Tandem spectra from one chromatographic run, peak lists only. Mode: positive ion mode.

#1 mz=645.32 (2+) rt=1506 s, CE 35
strong (>30%): 482.08 572.09 805.05 981.12
medium (5-30%): 308.92 331.05 385.21 394.10 394.96 403.13 470.05 473.17 490.99 542.99 563.06 563.98 565.24 583.15 601.09 777.27 787.08 806.20 813.09 939.15 959.08 1085.08
weak (<5%): 380.14 414.19 470.90 537.12 572.98 615.13 741.02 794.91 940.18 981.87

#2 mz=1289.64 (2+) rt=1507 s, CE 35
strong (>30%): 805.32 981.16 1127.13 1143.27 1205.08 1226.08 1227.13
medium (5-30%): 371.33 421.44 583.30 597.27 601.18 615.12 758.89 777.02 795.12 939.34 951.25 962.96 1125.18 1154.91 1188.77 1191.01 1206.06 1211.44 1214.86 1215.81 1216.52 1220.14 1228.72 1243.87 1250.66 1261.60 1262.28 1267.51 1435.02

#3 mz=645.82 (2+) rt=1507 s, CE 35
strong (>30%): 572.21
medium (5-30%): 385.18 394.13 470.29 476.09 481.75 482.37 490.90 543.11 563.98 565.41 583.32 786.96 805.18 806.16 939.11 959.06 981.08 982.22
weak (<5%): 205.19 308.96 331.12 389.14 394.78 402.98 467.16 472.89 476.92 491.72 563.00 601.05 777.13 788.21 813.01 940.16 1084.76

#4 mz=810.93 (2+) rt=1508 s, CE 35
strong (>30%): 680.12 736.65
medium (5-30%): 665.82 666.68 681.10 722.64 737.61 787.86 788.68 793.19 1065.56 1164.56 1165.54 1221.61 1222.57
weak (<5%): 308.31 439.15 723.61 727.77 728.59 793.91 994.58 995.57 1066.62 1166.60 1223.68

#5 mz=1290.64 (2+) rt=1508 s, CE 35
strong (>30%): 421.28 597.37 805.08 981.12 1143.04 1226.95
medium (5-30%): 409.74 439.43 547.49 565.30 579.38 583.25 601.10 615.38 625.04 760.24 777.33 787.10 806.41 854.94 939.11 951.26 963.10 982.30 1109.97 1127.29 1143.84 1148.94 1201.06 1206.61 1214.70 1220.94 1262.68 1263.95 1265.26 1723.34

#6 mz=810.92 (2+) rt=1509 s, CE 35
strong (>30%): 679.85 680.58 736.65
medium (5-30%): 665.86 666.64 722.66 728.11 737.71 788.16 793.36 1065.57 1066.66 1164.61 1165.66 1221.62 1222.69
weak (<5%): 308.18 439.33 658.03 681.68 723.67 727.32 788.93 794.21 795.20 994.60 1067.61 1166.60

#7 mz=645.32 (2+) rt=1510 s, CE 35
strong (>30%): 481.99 572.28 805.17
medium (5-30%): 272.84 309.18 331.17 394.09 398.19 402.93 457.31 458.43 461.80 470.02 553.97 557.10 563.28 565.38 571.53 583.16 584.05 615.25 806.17 813.23 814.16 939.24 940.17 959.71 964.37 980.22 981.11 982.11
weak (<5%): 601.26 625.46 758.54 769.24 1085.16

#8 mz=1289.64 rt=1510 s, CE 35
strong (>30%): 1205.23 1226.28 1228.10 1251.30 1256.20
medium (5-30%): 475.28 579.58 615.16 743.56 805.06 951.54 981.28 1106.43 1127.35 1129.07 1142.83 1154.48 1156.18 1177.33 1201.13 1202.57 1203.28 1213.15 1214.32 1216.89 1220.28 1227.03 1228.81 1233.18 1234.67 1248.85 1253.07 1262.00 1263.28 1266.94 1268.33

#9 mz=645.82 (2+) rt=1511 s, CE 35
strong (>30%): 571.89
medium (5-30%): 331.09 385.12 394.32 467.37 470.12 476.13 482.20 484.01 491.20 542.35 563.95 572.66 583.46 787.41 804.66 805.37 806.18 939.18 959.05 980.51 981.37 982.36 1084.82
weak (<5%): 395.17 480.94 481.56 565.38 566.40 601.08 741.35 758.95 795.28 803.16 812.93 962.99

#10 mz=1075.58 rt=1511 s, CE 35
strong (>30%): 423.54 441.39 573.23 581.50 599.42 731.18 749.11 928.92 981.14
medium (5-30%): 365.25 422.94 424.60 468.44 555.24 582.29 617.24 736.35 737.39 767.01 797.25 835.57 911.66 913.25 929.56 1008.88
weak (<5%): 319.55 405.37 412.63 425.54 431.41 683.42 694.86 701.56 709.52 713.41 897.21

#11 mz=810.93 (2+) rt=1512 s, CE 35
strong (>30%): 666.12 679.86 680.57 736.35 737.13 1164.59
medium (5-30%): 308.20 667.05 681.48 722.66 723.57 727.90 737.95 788.13 789.19 793.51 994.44 1065.56 1066.65 1165.53 1166.61 1221.64 1222.66
weak (<5%): 421.42 439.18 456.17 538.42 555.43 671.17 792.89 794.25 795.43 995.56 1136.57 1223.66 1358.86

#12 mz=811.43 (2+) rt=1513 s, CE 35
strong (>30%): 680.10 736.63
medium (5-30%): 666.08 681.05 722.73 727.68 737.61 788.15 793.68 1065.52 1164.58 1165.57 1221.57 1222.61
weak (<5%): 308.24 538.39 667.01 671.18 723.64 728.59 789.17 792.76 994.51 995.66 1066.57 1166.65 1223.64

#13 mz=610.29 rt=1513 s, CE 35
strong (>30%): 397.28 448.31
medium (5-30%): 195.15 236.24 365.33 368.22 396.28 398.27 436.34 449.37 577.35 578.38
weak (<5%): 174.11 224.22 336.17 348.22 366.26 369.35 395.26 399.38 434.28 435.61 437.35 450.26 560.44 592.33

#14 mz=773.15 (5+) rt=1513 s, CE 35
strong (>30%): 941.30 941.98
medium (5-30%): 753.70 904.88 923.71 929.46 930.11 934.85 937.34 938.25
weak (<5%): 710.12 748.15 758.56 875.41 895.44 905.62 909.00 930.73 1183.32

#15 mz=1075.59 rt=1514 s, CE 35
strong (>30%): 423.43 441.24 581.45 599.30 929.17
medium (5-30%): 395.71 405.38 419.21 425.30 555.44 573.58 579.39 695.38 731.53 736.89 748.55 749.41 766.87 810.82 930.28 981.36
weak (<5%): 322.86 339.30 365.44 379.04 421.28 437.51 496.44 586.24 766.19 781.17 906.01 910.54 912.36 1005.17 1027.83

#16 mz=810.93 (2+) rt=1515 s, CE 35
strong (>30%): 680.15 722.66 736.46 737.08 1164.60
medium (5-30%): 666.16 667.21 681.09 727.69 728.45 738.05 787.89 788.67 793.10 794.08 994.54 1065.54 1066.59 1165.58 1166.53 1221.63 1222.58
weak (<5%): 308.35 421.28 439.31 456.19 555.46 626.42 657.70 671.55 723.78 780.54 789.55 995.60 1223.70 1358.74

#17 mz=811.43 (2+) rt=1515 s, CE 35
strong (>30%): 680.15 736.63
medium (5-30%): 666.11 666.99 681.15 722.42 723.11 737.65 788.14 788.98 793.35 1065.47 1164.59 1165.62 1166.64 1221.57
weak (<5%): 308.46 682.45 727.72 728.50 794.01 794.61 994.49 1066.65 1222.62 1223.57

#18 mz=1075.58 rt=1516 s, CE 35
strong (>30%): 423.40 581.42 599.33 929.21
medium (5-30%): 365.28 395.46 405.47 441.15 537.22 555.23 582.66 591.07 731.24 737.05 748.08 748.94 766.78 811.24 913.17
weak (<5%): 313.40 351.11 391.10 476.49 488.29 551.30 573.14 586.97 635.36 664.24 691.54 695.35 763.10 898.85 927.92 934.08 961.44

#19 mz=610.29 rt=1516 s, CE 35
strong (>30%): 397.28 448.27
medium (5-30%): 195.14 236.19 365.21 368.37 396.27 398.31 436.39 449.34 577.27 578.34
weak (<5%): 192.09 224.21 337.20 348.14 366.28 380.22 395.21 399.33 404.38 413.33 435.68 437.32 450.29 592.42

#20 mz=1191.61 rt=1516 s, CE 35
strong (>30%): 365.41 421.50 439.42 457.42 579.44 581.25 615.22
medium (5-30%): 353.37 377.59 378.98 381.30 399.33 423.43 440.68 441.37 482.76 488.74 517.44 537.20 553.27 597.17 598.55 633.01 634.16 760.31 812.96 833.03 834.14 835.27 1012.45 1030.53 1074.10 1083.65 1102.36 1129.79 1153.91

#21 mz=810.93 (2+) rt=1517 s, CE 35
strong (>30%): 680.07 736.62
medium (5-30%): 665.80 666.59 681.04 722.65 737.56 788.12 793.13 794.14 1065.59 1164.60 1165.73 1221.60
weak (<5%): 308.26 364.40 396.32 421.30 456.39 538.37 671.07 723.37 727.77 788.93 994.39 995.41 1066.70 1222.60 1223.70

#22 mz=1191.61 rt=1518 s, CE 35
strong (>30%): 421.66 423.26 438.78 439.45 457.40 597.43 615.32 633.11 679.64 813.31 966.86 1109.99
medium (5-30%): 378.50 379.11 403.55 424.61 440.35 441.27 553.34 554.63 581.40 584.73 600.68 617.44 703.10 746.88 757.62 799.35 800.93 892.39 975.63 981.69 997.66 1010.32 1011.64 1097.48

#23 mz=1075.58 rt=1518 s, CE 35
strong (>30%): 405.36 423.34 581.45 599.28 929.22
medium (5-30%): 338.85 441.31 457.11 555.32 713.32 731.37 736.96 748.58 749.27 766.89
weak (<5%): 311.47 313.25 323.25 327.21 349.53 357.28 365.44 407.39 417.28 483.68 509.43 519.38 533.56 605.07 609.62 617.27 752.74 760.90 811.22 894.94 898.81

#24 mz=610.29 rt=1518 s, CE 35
strong (>30%): 397.23 448.23
medium (5-30%): 195.07 236.18 365.31 368.39 398.34 436.18 449.27 450.40 577.37 578.39
weak (<5%): 174.14 224.29 336.30 364.52 366.23 367.73 369.32 395.32 399.47 434.24 437.33 591.55 592.47

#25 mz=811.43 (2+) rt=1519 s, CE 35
strong (>30%): 680.11 736.67
medium (5-30%): 665.90 666.60 681.12 722.78 737.61 788.18 793.66 1065.55 1164.54 1165.57 1221.61
weak (<5%): 308.18 714.22 727.71 728.35 780.72 789.11 792.91 794.44 994.51 995.49 1066.57 1166.75 1222.69

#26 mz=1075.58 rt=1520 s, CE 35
strong (>30%): 423.41 581.43 599.30 929.20
medium (5-30%): 365.32 405.34 441.34 737.10 748.51 749.16
weak (<5%): 351.09 421.46 555.03 563.34 580.79 605.17 617.32 713.49 731.16 767.16 1012.95

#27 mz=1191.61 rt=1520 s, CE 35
strong (>30%): 421.35 439.49 597.37 615.29 813.24
medium (5-30%): 331.15 369.50 405.16 408.93 422.45 424.17 437.66 457.12 457.73 474.42 553.67 571.55 598.54 615.91 633.15 747.05 763.46 814.93 816.33 836.35 896.05 928.99 950.74 994.47 1011.45 1057.50 1085.07 1102.04 1102.88 1131.25
weak (<5%): 450.97

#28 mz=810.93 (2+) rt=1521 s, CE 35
strong (>30%): 680.11 736.67
medium (5-30%): 666.08 681.10 722.64 727.71 737.51 788.14 789.04 994.64 1065.51 1164.56 1165.61 1221.62 1222.67
weak (<5%): 308.34 439.39 667.06 671.62 723.44 728.60 738.14 792.84 793.64 995.52 1066.54 1166.62

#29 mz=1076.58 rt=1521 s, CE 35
strong (>30%): 423.32 581.36 599.25 929.15
medium (5-30%): 365.10 405.41 424.48 441.28 442.41 582.52 600.38 617.35 737.25 748.92 766.99 929.91 930.54
weak (<5%): 406.58 555.19 591.15 605.19 730.83 731.48 750.07 767.76 899.23 913.03

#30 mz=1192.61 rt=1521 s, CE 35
strong (>30%): 421.40 439.34 457.34 597.59 615.17 813.13
medium (5-30%): 339.25 347.05 365.40 381.47 392.36 403.34 409.58 411.87 422.51 423.48 441.35 458.21 500.87 570.94 579.56 616.01 632.98 685.04 703.26 780.31 814.30 835.41 836.57 843.64 880.29 1009.22 1011.00 1013.34 1110.32 1146.34

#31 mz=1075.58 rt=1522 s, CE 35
strong (>30%): 423.34 441.33 581.39 599.28 929.30
medium (5-30%): 405.46 555.44 737.14 748.88 928.67
weak (<5%): 365.30 403.33 537.34 554.64 605.28 617.12 713.47 731.40 747.83 762.96 767.06

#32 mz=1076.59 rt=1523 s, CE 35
strong (>30%): 423.39 581.33 599.21 748.83 929.20
medium (5-30%): 405.38 424.45 441.29 582.43 600.22 617.13 737.10 749.90 766.82 928.59 930.23
weak (<5%): 365.39 442.34 458.41 537.11 555.26 605.35 713.33 731.26 738.27 763.10 781.05 894.72 913.17

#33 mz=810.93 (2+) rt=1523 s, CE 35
strong (>30%): 679.86 736.65
medium (5-30%): 666.12 680.55 722.40 723.16 737.58 788.14 793.13 1065.52 1066.61 1164.59 1165.49 1221.57
weak (<5%): 308.31 555.37 611.68 667.03 681.57 727.72 728.41 789.10 794.17 994.48 995.46 1166.65 1222.61 1223.60

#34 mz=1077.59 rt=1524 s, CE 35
strong (>30%): 423.36 581.33 599.27 929.14 930.13
medium (5-30%): 405.28 424.34 441.33 442.28 555.20 582.38 600.29 617.08 737.03 737.90 748.95 750.11 766.92 931.18
weak (<5%): 338.93 365.53 406.45 583.56 601.36 713.19 714.25 730.96 731.56 732.36 763.16 767.97 910.88 912.89 914.04

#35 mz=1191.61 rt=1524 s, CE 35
strong (>30%): 421.18 439.34 553.08 599.39 615.06 615.68 813.02 880.83 1101.45 1171.85
medium (5-30%): 393.59 405.54 422.38 423.22 447.40 451.08 457.45 535.06 536.19 537.06 581.58 592.46 597.46 598.68 633.18 651.42 703.07 777.47 780.51 814.57 818.48 819.09 926.35 1102.75 1138.23 1155.15

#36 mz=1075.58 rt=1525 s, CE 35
strong (>30%): 423.43 581.40 599.33 929.27
medium (5-30%): 365.44 405.38 441.37 555.17 737.09 748.14 748.93 913.00 928.66
weak (<5%): 403.28 537.48 616.98 713.35 730.96 763.18 766.91 1009.13

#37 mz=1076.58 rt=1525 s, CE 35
strong (>30%): 423.38 581.38 599.29 929.12
medium (5-30%): 365.44 405.39 424.40 441.29 555.21 582.47 600.27 737.03 748.85 767.02 930.16
weak (<5%): 406.35 442.31 605.16 713.32 731.43 749.97 797.06 913.08

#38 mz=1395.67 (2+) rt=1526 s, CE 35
strong (>30%): 615.33 633.12 745.31
medium (5-30%): 421.74 439.23 451.21 457.37 499.58 517.19 553.42 579.20 589.15 597.42 628.89 777.35 877.28 894.79 895.44 920.34 975.18 1052.33 1053.29 1151.26 1215.20 1223.36 1224.00 1232.42 1233.15 1246.99 1247.69 1313.85 1314.51 1346.76 1651.64 1843.54
weak (<5%): 1813.50

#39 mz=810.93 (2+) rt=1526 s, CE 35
strong (>30%): 679.87 680.63 736.65
medium (5-30%): 666.13 722.62 727.77 737.55 787.86 788.61 793.16 1065.53 1164.65 1165.65 1166.61 1221.73
weak (<5%): 308.38 421.38 456.35 671.35 723.66 794.13 994.62 995.52 1066.50 1222.64

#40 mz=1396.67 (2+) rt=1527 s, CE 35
strong (>30%): 421.44 439.47 597.44 615.40 632.91 1233.02 1313.96
medium (5-30%): 399.50 457.45 571.01 576.61 579.39 633.85 649.60 650.66 745.22 769.37 813.25 859.17 876.93 921.61 976.19 1053.56 1094.88 1143.35 1186.18 1224.38 1226.57 1248.28 1304.96 1314.81 1320.32 1527.24 1653.02 1813.83 1815.04

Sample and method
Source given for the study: Glycine max
MS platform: LTQ-FT (Thermo Fisher Scientific)
Run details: organism: Glycine max; tissue: green seed; cultivar: Kamogawashichiri
Data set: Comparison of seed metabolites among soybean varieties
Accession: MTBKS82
